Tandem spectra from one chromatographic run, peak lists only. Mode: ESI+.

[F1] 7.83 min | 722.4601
	722.459 [1000]
	693.947 [58]
	693.443 [53]
	319.140 [47]
	276.142 [42]
	117.090 [41]
	157.117 [33]
	163.106 [33]
	291.216 [33]
	708.422 [33]
	155.070 [32]
	111.008 [32]
	308.144 [31]
	108.087 [29]
	131.068 [29]
	303.154 [29]
	685.491 [29]
	403.189 [28]

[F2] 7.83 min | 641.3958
	641.393 [1000]
	605.882 [411]
	605.386 [311]
	606.388 [308]
	327.226 [143]
	131.069 [127]
	638.906 [120]
	103.072 [110]
	612.910 [103]
	576.890 [96]
	342.895 [91]
	606.442 [91]
	638.682 [90]
	339.209 [89]
	581.382 [88]
	239.147 [87]
	587.023 [86]
	219.126 [82]

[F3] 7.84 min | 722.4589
	722.460 [1000]
	693.953 [47]
	108.089 [41]
	117.089 [27]
	694.460 [27]
	686.444 [26]
	693.457 [23]
	719.460 [21]
	693.998 [18]
	159.124 [18]
	447.297 [18]
	631.777 [18]
	237.129 [18]
	302.700 [18]
	360.362 [17]
	485.398 [17]
	651.049 [17]
	716.443 [17]

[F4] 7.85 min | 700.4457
	700.446 [1000]
	671.446 [53]
	175.130 [39]
	226.949 [32]
	671.945 [31]
	117.095 [24]
	149.130 [24]
	133.085 [23]
	391.194 [23]
	672.440 [22]
	692.915 [20]
	644.005 [20]
	373.229 [20]
	373.188 [19]
	233.173 [18]
	191.090 [17]
	322.290 [16]
	137.114 [16]

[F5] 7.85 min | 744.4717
	744.471 [1000]
	715.974 [74]
	507.235 [50]
	715.479 [49]
	708.424 [41]
	732.094 [34]
	123.118 [32]
	262.132 [31]
	233.178 [30]
	326.669 [30]
	716.988 [29]
	186.120 [28]
	197.111 [28]
	472.226 [28]
	742.247 [28]
	433.211 [28]
	741.943 [27]
	234.080 [27]

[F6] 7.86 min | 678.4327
	678.434 [1000]
	649.426 [49]
	650.432 [43]
	642.420 [42]
	351.242 [37]
	675.708 [32]
	115.072 [30]
	637.364 [29]
	405.209 [28]
	99.085 [27]
	207.117 [26]
	157.121 [25]
	637.398 [25]
	117.091 [24]
	362.376 [23]
	620.724 [23]
	103.039 [23]
	347.167 [22]

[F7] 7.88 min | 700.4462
	700.446 [1000]
	117.091 [32]
	671.942 [29]
	333.152 [28]
	671.452 [27]
	108.085 [26]
	373.228 [25]
	449.227 [23]
	507.276 [23]
	103.040 [23]
	671.439 [22]
	157.104 [22]
	327.229 [20]
	644.013 [20]
	391.193 [18]
	234.174 [15]
	275.113 [15]
	698.778 [14]

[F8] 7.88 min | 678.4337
	678.433 [1000]
	649.438 [52]
	351.250 [35]
	649.932 [33]
	463.257 [30]
	289.123 [21]
	117.090 [20]
	621.067 [19]
	157.122 [16]
	175.133 [16]
	405.210 [16]
	373.222 [15]
	650.429 [14]
	483.425 [14]
	675.417 [14]
	389.242 [13]
	664.519 [13]
	407.146 [12]

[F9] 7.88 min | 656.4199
	656.420 [1000]
	627.415 [46]
	87.040 [25]
	596.717 [21]
	628.421 [21]
	627.916 [21]
	371.239 [20]
	100.083 [19]
	159.039 [18]
	654.528 [17]
	145.959 [16]
	189.083 [15]
	627.551 [15]
	173.092 [15]
	347.230 [15]
	361.160 [14]
	601.098 [14]
	597.400 [14]

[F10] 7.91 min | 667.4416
	521.288 [1000]
	347.171 [715]
	463.254 [698]
	405.210 [564]
	637.382 [538]
	117.091 [524]
	635.381 [520]
	289.117 [480]
	579.335 [480]
	580.336 [467]
	103.040 [427]
	545.365 [427]
	405.872 [400]
	339.956 [391]
	637.436 [391]
	357.230 [386]
	664.907 [382]
	665.420 [351]

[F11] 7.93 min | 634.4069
	634.408 [1000]
	605.404 [42]
	605.908 [35]
	317.153 [28]
	103.037 [26]
	375.193 [23]
	117.092 [22]
	301.142 [17]
	259.115 [16]
	605.806 [16]
	99.080 [16]
	226.955 [16]
	447.295 [16]
	157.119 [15]
	433.236 [15]
	329.186 [14]
	358.195 [13]
	230.110 [13]

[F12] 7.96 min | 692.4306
	692.430 [1000]
	656.418 [294]
	656.928 [195]
	657.424 [166]
	690.425 [146]
	689.929 [107]
	132.074 [99]
	627.417 [90]
	333.149 [88]
	669.428 [86]
	131.070 [82]
	273.173 [81]
	557.240 [80]
	110.067 [76]
	211.024 [76]
	218.922 [74]
	323.054 [73]
	235.180 [72]

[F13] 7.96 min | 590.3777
	590.380 [1000]
	554.370 [402]
	554.879 [314]
	411.366 [229]
	412.357 [169]
	145.094 [150]
	532.694 [140]
	533.023 [139]
	518.363 [135]
	525.355 [132]
	523.795 [127]
	554.488 [127]
	586.854 [127]
	215.153 [125]
	382.182 [125]
	555.363 [124]
	174.095 [122]
	387.071 [120]

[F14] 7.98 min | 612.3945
	612.393 [1000]
	583.393 [218]
	115.076 [102]
	552.027 [86]
	477.303 [72]
	584.394 [70]
	87.053 [62]
	343.238 [61]
	553.314 [61]
	301.132 [57]
	352.219 [57]
	181.135 [55]
	360.754 [55]
	224.213 [54]
	285.140 [53]
	233.173 [53]
	375.191 [53]
	176.132 [52]

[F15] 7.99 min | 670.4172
	670.417 [1000]
	634.406 [514]
	634.908 [281]
	668.403 [135]
	635.412 [120]
	667.404 [110]
	521.290 [95]
	117.064 [86]
	635.901 [79]
	611.397 [76]
	403.233 [71]
	147.066 [70]
	435.212 [66]
	131.067 [65]
	206.043 [63]
	634.609 [63]
	364.221 [62]
	155.064 [61]

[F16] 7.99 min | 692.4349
	692.429 [1000]
	656.419 [416]
	656.925 [182]
	690.424 [143]
	657.415 [136]
	689.427 [124]
	101.078 [94]
	131.073 [92]
	569.849 [89]
	103.038 [87]
	653.390 [84]
	681.393 [84]
	157.124 [83]
	175.133 [82]
	235.131 [82]
	131.057 [78]
	132.090 [78]
	647.417 [77]

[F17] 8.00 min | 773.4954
	773.491 [1000]
	737.479 [97]
	186.124 [70]
	399.223 [65]
	108.089 [62]
	537.285 [62]
	661.443 [61]
	147.114 [60]
	588.247 [60]
	741.423 [59]
	660.063 [58]
	109.075 [57]
	193.137 [57]
	262.007 [57]
	744.615 [57]
	226.963 [56]
	415.512 [56]
	738.475 [56]

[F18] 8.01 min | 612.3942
	612.393 [1000]
	583.391 [177]
	584.390 [61]
	583.885 [56]
	188.103 [51]
	553.038 [40]
	584.901 [39]
	331.210 [33]
	505.298 [32]
	447.311 [29]
	389.253 [28]
	589.579 [28]
	166.033 [27]
	458.291 [27]
	203.100 [26]
	552.356 [26]
	216.131 [26]
	576.117 [26]

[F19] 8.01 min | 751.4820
	751.480 [1000]
	117.091 [78]
	175.136 [69]
	715.456 [69]
	722.495 [52]
	722.981 [49]
	331.201 [48]
	613.050 [47]
	238.128 [44]
	715.897 [42]
	115.074 [42]
	609.329 [42]
	469.237 [41]
	637.295 [41]
	701.424 [41]
	137.101 [41]
	234.147 [41]
	233.173 [40]

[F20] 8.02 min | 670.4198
	670.415 [1000]
	634.905 [271]
	634.407 [252]
	635.404 [207]
	610.736 [122]
	641.410 [112]
	405.207 [98]
	611.051 [94]
	131.068 [89]
	94.067 [78]
	223.192 [75]
	157.122 [74]
	161.078 [73]
	356.256 [72]
	374.179 [67]
	611.712 [66]
	191.109 [66]
	443.274 [64]

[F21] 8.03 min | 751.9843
	751.982 [1000]
	722.976 [53]
	722.473 [49]
	115.075 [37]
	493.274 [36]
	79.068 [33]
	313.198 [33]
	343.219 [32]
	332.226 [30]
	99.080 [28]
	159.089 [28]
	352.227 [28]
	158.134 [28]
	117.091 [25]
	748.966 [25]
	750.416 [25]
	230.931 [25]
	593.824 [25]

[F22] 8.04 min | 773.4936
	773.495 [1000]
	108.085 [54]
	744.993 [38]
	447.291 [36]
	373.232 [35]
	117.093 [32]
	740.471 [31]
	537.279 [29]
	745.491 [28]
	771.800 [28]
	103.039 [28]
	622.384 [27]
	349.241 [26]
	505.342 [26]
	744.480 [25]
	115.077 [24]
	571.174 [24]
	151.066 [23]

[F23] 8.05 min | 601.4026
	337.204 [1000]
	319.193 [516]
	325.211 [360]
	338.207 [239]
	355.215 [188]
	339.211 [110]
	320.197 [100]
	301.137 [97]
	389.223 [90]
	327.227 [77]
	321.230 [74]
	371.210 [67]
	447.252 [66]
	117.055 [65]
	505.299 [63]
	447.298 [62]
	341.202 [60]
	304.903 [57]

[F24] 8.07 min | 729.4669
	729.466 [1000]
	700.963 [50]
	700.456 [42]
	108.085 [27]
	701.469 [19]
	325.211 [17]
	333.148 [16]
	275.107 [16]
	157.122 [15]
	449.235 [14]
	233.174 [14]
	605.406 [13]
	117.089 [13]
	624.370 [13]
	79.066 [12]
	371.231 [12]
	204.164 [12]
	313.195 [12]

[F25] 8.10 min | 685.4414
	685.440 [1000]
	656.437 [29]
	656.942 [24]
	117.088 [23]
	175.133 [21]
	361.183 [18]
	325.203 [14]
	99.081 [12]
	389.254 [12]
	309.221 [11]
	255.156 [10]
	303.140 [10]
	326.213 [10]
	630.403 [10]
	79.062 [10]
	626.085 [10]
	233.172 [9]
	168.107 [9]

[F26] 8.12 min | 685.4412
	685.441 [1000]
	656.434 [34]
	108.084 [17]
	103.041 [16]
	656.938 [15]
	343.167 [15]
	117.093 [15]
	535.309 [14]
	361.184 [14]
	477.263 [14]
	233.172 [13]
	419.224 [13]
	401.223 [13]
	649.430 [12]
	369.147 [12]
	681.446 [12]
	325.208 [11]
	683.423 [11]

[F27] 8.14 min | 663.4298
	663.427 [1000]
	634.425 [32]
	634.930 [27]
	375.201 [23]
	108.084 [19]
	103.040 [14]
	175.133 [13]
	337.199 [13]
	635.425 [13]
	491.281 [13]
	487.336 [13]
	607.357 [13]
	608.365 [12]
	317.155 [12]
	661.461 [12]
	415.237 [11]
	99.084 [11]
	433.241 [10]

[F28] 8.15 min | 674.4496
	593.349 [1000]
	477.262 [972]
	419.228 [948]
	671.919 [816]
	651.391 [796]
	535.307 [696]
	672.425 [608]
	117.093 [588]
	103.042 [568]
	303.138 [548]
	177.112 [520]
	361.186 [488]
	671.404 [468]
	410.255 [400]
	149.074 [332]
	285.130 [332]
	594.343 [332]
	651.484 [328]

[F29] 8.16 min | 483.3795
	483.376 [1000]
	481.368 [315]
	453.389 [142]
	203.075 [114]
	256.278 [112]
	360.248 [106]
	481.255 [106]
	331.165 [104]
	263.892 [103]
	253.150 [100]
	181.100 [98]
	387.301 [98]
	305.001 [96]
	199.097 [93]
	207.140 [92]
	314.176 [90]
	240.913 [89]
	304.210 [89]

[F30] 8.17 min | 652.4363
	619.398 [1000]
	491.280 [877]
	375.200 [858]
	549.321 [839]
	607.366 [825]
	583.384 [811]
	103.038 [716]
	161.081 [716]
	299.140 [649]
	433.238 [640]
	117.092 [573]
	608.364 [569]
	175.129 [550]
	619.898 [536]
	99.081 [498]
	492.289 [483]
	650.416 [469]
	313.203 [460]

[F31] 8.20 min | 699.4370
	699.440 [1000]
	663.424 [464]
	663.925 [386]
	696.926 [227]
	664.434 [170]
	157.124 [157]
	696.436 [128]
	695.421 [126]
	179.112 [125]
	662.814 [122]
	158.961 [118]
	674.750 [118]
	221.072 [117]
	585.146 [113]
	384.408 [110]
	414.212 [107]
	645.416 [107]
	337.150 [105]

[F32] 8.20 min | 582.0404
	582.036 [1000]
	513.299 [245]
	404.226 [195]
	579.350 [195]
	117.092 [188]
	447.294 [188]
	313.201 [186]
	522.686 [176]
	580.354 [176]
	579.399 [174]
	388.217 [163]
	461.274 [163]
	564.698 [161]
	161.091 [159]
	455.291 [159]
	558.008 [157]
	580.010 [155]
	202.087 [153]

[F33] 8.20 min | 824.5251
	824.526 [1000]
	157.104 [105]
	821.527 [88]
	821.995 [86]
	244.085 [66]
	233.190 [66]
	186.121 [64]
	821.490 [64]
	398.246 [61]
	103.040 [58]
	363.157 [58]
	177.111 [56]
	526.789 [56]
	563.380 [56]
	87.046 [54]
	108.085 [53]
	434.304 [53]
	423.251 [52]

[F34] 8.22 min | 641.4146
	641.414 [1000]
	612.917 [97]
	612.412 [73]
	545.360 [60]
	613.410 [38]
	117.055 [36]
	447.263 [36]
	613.906 [24]
	371.240 [23]
	133.083 [23]
	331.172 [23]
	389.210 [22]
	157.104 [22]
	581.411 [20]
	79.064 [20]
	321.238 [19]
	575.415 [19]
	582.039 [19]

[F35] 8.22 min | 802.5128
	802.514 [1000]
	774.033 [39]
	800.478 [36]
	103.042 [36]
	372.190 [33]
	461.198 [30]
	120.101 [26]
	233.196 [26]
	134.090 [26]
	341.200 [26]
	131.068 [25]
	186.120 [25]
	512.789 [25]
	649.432 [24]
	378.231 [24]
	257.135 [23]
	389.251 [23]
	425.286 [23]

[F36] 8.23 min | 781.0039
	781.003 [1000]
	117.091 [65]
	751.992 [60]
	175.134 [46]
	108.085 [45]
	115.074 [43]
	751.496 [39]
	777.984 [39]
	377.179 [39]
	175.162 [38]
	233.184 [34]
	133.083 [32]
	503.321 [28]
	389.260 [27]
	435.213 [27]
	778.951 [27]
	133.101 [26]
	686.462 [26]

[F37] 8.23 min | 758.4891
	758.487 [1000]
	729.991 [64]
	103.039 [53]
	99.082 [52]
	755.450 [43]
	175.133 [42]
	108.086 [42]
	117.090 [41]
	255.164 [33]
	175.102 [31]
	507.287 [31]
	722.465 [31]
	756.471 [28]
	725.969 [25]
	633.687 [24]
	398.738 [24]
	623.358 [24]
	297.156 [23]

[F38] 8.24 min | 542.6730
	542.668 [1000]
	313.191 [577]
	389.245 [363]
	483.787 [286]
	505.327 [275]
	440.766 [271]
	489.832 [263]
	291.143 [260]
	331.211 [256]
	162.127 [252]
	166.092 [252]
	353.720 [252]
	509.277 [248]
	256.256 [244]
	164.110 [241]
	117.088 [237]
	345.179 [237]
	364.244 [237]

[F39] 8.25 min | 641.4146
	641.415 [1000]
	612.414 [75]
	612.913 [51]
	613.915 [35]
	331.172 [28]
	372.236 [26]
	117.090 [25]
	581.382 [24]
	330.225 [23]
	354.171 [21]
	365.140 [20]
	532.003 [19]
	389.212 [18]
	361.223 [18]
	244.219 [17]
	351.207 [17]
	373.422 [17]
	226.122 [17]

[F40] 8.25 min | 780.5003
	780.500 [1000]
	751.998 [40]
	233.172 [31]
	313.197 [25]
	751.496 [25]
	117.090 [22]
	493.256 [22]
	747.452 [19]
	87.046 [19]
	108.087 [18]
	331.223 [18]
	349.244 [18]
	157.104 [18]
	180.088 [17]
	711.086 [17]
	721.958 [17]
	769.199 [17]
	222.078 [16]

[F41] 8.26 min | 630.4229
	389.217 [1000]
	563.341 [1000]
	621.377 [879]
	117.089 [873]
	447.254 [860]
	571.364 [834]
	572.037 [713]
	627.399 [701]
	331.174 [637]
	157.124 [630]
	505.298 [630]
	576.045 [618]
	301.134 [611]
	418.740 [529]
	564.330 [522]
	233.075 [497]
	240.922 [497]
	445.243 [497]

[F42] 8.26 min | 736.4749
	736.474 [1000]
	707.975 [36]
	175.133 [34]
	108.088 [31]
	157.123 [28]
	707.474 [28]
	115.078 [23]
	119.071 [22]
	548.326 [21]
	79.066 [20]
	389.241 [20]
	87.081 [20]
	463.155 [20]
	729.418 [20]
	234.175 [19]
	675.128 [19]
	662.452 [19]
	131.065 [18]

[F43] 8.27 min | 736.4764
	736.475 [1000]
	707.984 [35]
	117.092 [33]
	707.472 [27]
	108.084 [26]
	521.297 [21]
	115.077 [19]
	579.344 [17]
	347.162 [17]
	405.213 [16]
	708.472 [16]
	175.132 [16]
	157.122 [16]
	233.172 [14]
	274.163 [13]
	393.263 [13]
	505.338 [13]
	580.337 [13]

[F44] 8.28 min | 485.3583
	485.357 [1000]
	327.225 [135]
	483.386 [120]
	210.124 [89]
	300.888 [78]
	325.205 [76]
	120.987 [75]
	350.300 [75]
	291.156 [73]
	361.216 [73]
	445.679 [71]
	407.258 [69]
	76.973 [67]
	145.017 [67]
	381.327 [67]
	185.081 [66]
	301.878 [66]
	137.131 [65]

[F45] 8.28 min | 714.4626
	714.461 [1000]
	108.088 [52]
	117.092 [36]
	87.042 [26]
	175.131 [21]
	685.465 [21]
	157.122 [19]
	659.294 [19]
	671.456 [18]
	712.434 [18]
	686.561 [17]
	709.427 [17]
	103.040 [17]
	115.079 [17]
	331.200 [17]
	712.959 [17]
	166.123 [16]
	338.202 [16]

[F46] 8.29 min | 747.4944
	744.971 [1000]
	391.190 [804]
	565.318 [651]
	623.355 [601]
	175.137 [544]
	739.442 [491]
	744.461 [491]
	315.136 [399]
	507.274 [377]
	117.088 [370]
	724.438 [363]
	503.325 [356]
	129.049 [342]
	371.232 [338]
	681.396 [331]
	714.956 [331]
	493.349 [327]
	169.031 [320]

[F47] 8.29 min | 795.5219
	795.520 [1000]
	758.975 [169]
	117.091 [154]
	793.963 [86]
	758.548 [75]
	793.563 [74]
	712.874 [73]
	460.801 [71]
	434.851 [69]
	131.069 [68]
	659.281 [66]
	725.495 [66]
	405.259 [65]
	103.076 [65]
	132.076 [65]
	479.259 [65]
	725.932 [64]
	791.995 [64]

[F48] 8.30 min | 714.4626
	714.461 [1000]
	685.454 [26]
	175.131 [23]
	108.088 [23]
	419.221 [18]
	117.090 [16]
	685.955 [15]
	361.181 [14]
	331.208 [13]
	330.885 [13]
	686.462 [12]
	303.134 [12]
	313.196 [12]
	177.120 [12]
	343.178 [10]
	603.404 [10]
	191.088 [10]
	233.173 [9]

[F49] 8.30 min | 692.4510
	692.449 [1000]
	663.442 [58]
	108.084 [28]
	656.434 [25]
	175.134 [23]
	157.124 [22]
	634.741 [22]
	317.152 [21]
	119.074 [20]
	87.046 [17]
	663.932 [17]
	186.126 [16]
	375.196 [16]
	88.050 [16]
	397.089 [16]
	549.337 [15]
	433.243 [14]
	620.356 [14]

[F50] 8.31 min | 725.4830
	695.412 [1000]
	723.461 [889]
	692.445 [759]
	723.789 [716]
	579.326 [686]
	722.448 [657]
	186.126 [648]
	331.211 [640]
	463.258 [636]
	348.164 [623]
	103.041 [602]
	637.375 [470]
	405.204 [449]
	347.164 [432]
	313.204 [419]
	330.157 [419]
	521.285 [390]
	722.000 [386]

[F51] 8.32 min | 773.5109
	773.508 [1000]
	769.972 [104]
	737.477 [83]
	117.088 [59]
	736.480 [58]
	771.487 [56]
	81.078 [55]
	524.487 [54]
	770.981 [54]
	269.209 [53]
	217.050 [52]
	298.866 [52]
	147.066 [51]
	736.978 [51]
	570.851 [50]
	538.317 [49]
	235.161 [48]
	488.341 [48]

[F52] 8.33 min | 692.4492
	692.449 [1000]
	663.442 [34]
	663.944 [24]
	117.089 [23]
	157.103 [23]
	447.301 [20]
	108.086 [20]
	300.885 [19]
	175.130 [18]
	313.201 [16]
	99.081 [16]
	376.190 [16]
	607.365 [16]
	317.152 [16]
	433.243 [15]
	690.755 [14]
	612.439 [14]
	233.170 [14]

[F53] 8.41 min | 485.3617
	485.362 [1000]
	483.378 [92]
	425.859 [53]
	285.282 [49]
	189.161 [48]
	217.127 [48]
	90.975 [47]
	172.795 [47]
	408.357 [45]
	413.305 [45]
	349.287 [45]
	263.103 [44]
	451.239 [44]
	256.260 [43]
	387.276 [42]
	135.001 [41]
	440.155 [41]
	109.104 [40]

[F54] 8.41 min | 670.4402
	670.440 [1000]
	641.439 [73]
	641.933 [57]
	117.091 [33]
	642.454 [31]
	615.754 [26]
	175.131 [25]
	215.143 [25]
	668.409 [25]
	610.076 [23]
	666.744 [22]
	610.741 [20]
	632.427 [19]
	641.375 [16]
	642.930 [16]
	188.104 [15]
	668.044 [14]
	563.417 [14]

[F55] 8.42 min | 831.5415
	831.540 [1000]
	802.546 [56]
	137.109 [49]
	363.167 [39]
	175.136 [38]
	769.447 [34]
	255.162 [33]
	828.537 [33]
	447.285 [32]
	803.026 [31]
	179.060 [30]
	356.270 [29]
	371.240 [28]
	798.506 [28]
	711.412 [27]
	829.983 [26]
	467.842 [26]
	799.511 [26]

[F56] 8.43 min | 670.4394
	670.440 [1000]
	641.945 [71]
	641.439 [62]
	610.075 [31]
	447.289 [29]
	610.415 [25]
	331.176 [25]
	667.410 [23]
	650.426 [22]
	574.379 [21]
	447.261 [18]
	363.279 [17]
	664.283 [16]
	233.179 [16]
	389.252 [15]
	563.344 [15]
	505.338 [15]
	108.085 [15]

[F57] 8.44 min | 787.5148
	787.513 [1000]
	175.133 [32]
	99.080 [25]
	117.091 [24]
	97.062 [22]
	133.085 [20]
	233.176 [19]
	759.012 [19]
	784.503 [18]
	235.123 [18]
	447.294 [17]
	103.087 [17]
	758.513 [17]
	759.529 [16]
	739.477 [16]
	355.200 [16]
	532.016 [15]
	354.067 [15]

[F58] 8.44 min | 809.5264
	809.526 [1000]
	175.132 [49]
	780.528 [35]
	117.090 [30]
	806.144 [28]
	115.081 [25]
	389.251 [25]
	505.347 [23]
	233.178 [22]
	447.298 [21]
	506.330 [20]
	87.047 [20]
	725.436 [19]
	800.805 [19]
	405.258 [18]
	490.808 [18]
	493.258 [17]
	717.908 [17]

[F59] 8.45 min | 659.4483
	505.309 [1000]
	117.055 [621]
	657.465 [413]
	656.420 [406]
	600.730 [366]
	327.230 [356]
	563.341 [304]
	447.264 [291]
	561.306 [274]
	637.726 [267]
	274.958 [257]
	301.146 [257]
	215.090 [254]
	264.126 [254]
	133.089 [248]
	387.161 [244]
	621.389 [244]
	117.089 [241]

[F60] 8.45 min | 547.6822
	547.677 [1000]
	418.260 [369]
	447.282 [321]
	447.307 [321]
	121.019 [318]
	343.226 [298]
	389.248 [298]
	429.289 [292]
	79.073 [268]
	449.311 [265]
	360.726 [259]
	357.152 [226]
	175.134 [223]
	108.081 [220]
	319.138 [220]
	157.135 [217]
	97.063 [214]
	176.133 [211]

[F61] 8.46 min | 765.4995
	765.498 [1000]
	736.505 [37]
	505.339 [28]
	117.091 [22]
	233.174 [22]
	737.005 [22]
	108.084 [17]
	103.038 [16]
	329.193 [15]
	157.122 [15]
	737.502 [15]
	763.417 [14]
	763.471 [14]
	463.250 [14]
	347.177 [14]
	175.129 [13]
	255.162 [13]
	405.214 [13]

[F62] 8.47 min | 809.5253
	809.524 [1000]
	313.202 [65]
	807.525 [62]
	806.551 [58]
	808.005 [58]
	117.092 [56]
	186.124 [55]
	807.481 [55]
	441.185 [53]
	667.382 [52]
	327.217 [51]
	781.023 [49]
	639.411 [48]
	211.109 [42]
	807.579 [42]
	86.101 [40]
	668.415 [40]
	377.174 [39]

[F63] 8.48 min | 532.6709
	532.676 [1000]
	391.189 [611]
	333.146 [537]
	327.219 [531]
	512.332 [446]
	492.486 [434]
	429.288 [429]
	277.145 [400]
	132.985 [394]
	145.111 [394]
	408.256 [394]
	453.285 [388]
	406.831 [383]
	117.091 [377]
	149.135 [371]
	252.914 [371]
	373.197 [371]
	388.219 [371]

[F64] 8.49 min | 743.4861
	743.485 [1000]
	714.481 [29]
	175.133 [25]
	361.180 [22]
	419.226 [20]
	535.307 [19]
	303.132 [18]
	505.337 [18]
	714.974 [17]
	651.391 [17]
	115.077 [16]
	117.092 [16]
	433.247 [16]
	741.983 [14]
	233.176 [13]
	314.207 [13]
	741.451 [13]
	108.087 [12]

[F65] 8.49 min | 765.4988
	765.497 [1000]
	327.223 [37]
	117.091 [36]
	108.084 [26]
	157.103 [25]
	447.295 [21]
	579.327 [21]
	233.171 [20]
	737.007 [18]
	147.059 [18]
	175.134 [18]
	736.498 [18]
	737.999 [17]
	729.490 [16]
	464.261 [15]
	545.353 [15]
	753.450 [15]
	463.254 [15]

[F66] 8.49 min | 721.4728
	721.471 [1000]
	692.469 [34]
	175.134 [32]
	692.973 [31]
	117.091 [30]
	664.434 [28]
	718.460 [25]
	108.085 [23]
	157.119 [22]
	685.463 [21]
	317.155 [20]
	718.122 [20]
	719.123 [19]
	233.172 [19]
	693.484 [18]
	433.242 [17]
	549.337 [17]
	363.195 [17]

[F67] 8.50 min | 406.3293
	360.322 [1000]
	406.324 [559]
	339.220 [393]
	357.236 [181]
	187.965 [173]
	321.208 [164]
	331.803 [141]
	356.257 [139]
	199.921 [135]
	213.036 [131]
	285.030 [129]
	223.896 [127]
	112.996 [125]
	266.931 [125]
	145.001 [123]
	266.065 [116]
	360.387 [114]
	115.974 [112]

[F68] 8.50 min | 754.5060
	721.470 [1000]
	347.169 [903]
	751.486 [775]
	103.039 [727]
	721.967 [709]
	117.092 [696]
	463.250 [559]
	695.410 [542]
	637.380 [528]
	751.979 [506]
	698.457 [502]
	233.171 [480]
	692.462 [480]
	580.361 [467]
	165.082 [454]
	521.340 [449]
	579.333 [436]
	447.294 [418]

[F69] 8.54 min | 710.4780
	433.238 [1000]
	434.243 [759]
	117.089 [667]
	255.151 [655]
	103.038 [646]
	549.325 [626]
	654.429 [562]
	708.458 [526]
	375.200 [514]
	607.370 [502]
	550.333 [494]
	707.488 [490]
	706.948 [486]
	166.090 [482]
	447.290 [482]
	317.147 [478]
	415.229 [462]
	175.133 [458]

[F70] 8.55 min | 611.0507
	611.053 [1000]
	551.693 [243]
	175.135 [180]
	447.290 [174]
	492.312 [166]
	591.373 [158]
	389.248 [151]
	512.222 [144]
	455.264 [137]
	281.146 [134]
	328.227 [131]
	592.111 [128]
	323.193 [125]
	451.207 [121]
	542.829 [113]
	505.323 [110]
	592.064 [109]
	469.283 [106]

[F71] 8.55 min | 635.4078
	635.407 [1000]
	505.340 [226]
	117.091 [198]
	633.717 [181]
	133.084 [179]
	576.046 [163]
	313.199 [155]
	633.414 [146]
	157.121 [142]
	581.085 [138]
	447.293 [125]
	467.327 [124]
	632.724 [124]
	99.077 [108]
	158.966 [108]
	226.951 [108]
	283.092 [107]
	115.079 [106]

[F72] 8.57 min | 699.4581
	699.456 [1000]
	639.417 [58]
	670.461 [55]
	117.090 [52]
	639.766 [46]
	644.430 [44]
	651.435 [40]
	233.179 [34]
	644.087 [34]
	302.141 [32]
	124.123 [32]
	644.752 [31]
	133.084 [29]
	505.324 [27]
	301.140 [27]
	565.392 [26]
	679.435 [26]
	640.414 [25]

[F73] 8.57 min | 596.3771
	596.376 [1000]
	447.291 [307]
	389.254 [206]
	404.239 [194]
	506.319 [161]
	505.337 [158]
	445.271 [146]
	157.109 [139]
	267.180 [138]
	389.733 [135]
	103.040 [129]
	345.147 [127]
	433.753 [127]
	523.264 [127]
	491.322 [122]
	108.087 [121]
	331.183 [112]
	407.181 [112]

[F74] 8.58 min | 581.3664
	581.364 [1000]
	579.356 [162]
	327.225 [122]
	483.283 [121]
	226.957 [117]
	305.151 [114]
	166.085 [112]
	545.365 [112]
	117.090 [111]
	387.242 [109]
	523.263 [108]
	241.910 [107]
	505.332 [99]
	563.369 [97]
	389.252 [90]
	103.040 [87]
	363.157 [86]
	576.746 [86]

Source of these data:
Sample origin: Mus musculus
MS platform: maXis
Run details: method: C18 reverse phase, positive ESI LC-MS/MS; material: feces; treatment stage: Treatment; time: day of treatment: d5; treatment: 3SL in drinking water
Keywords: Metabolomics
Accession: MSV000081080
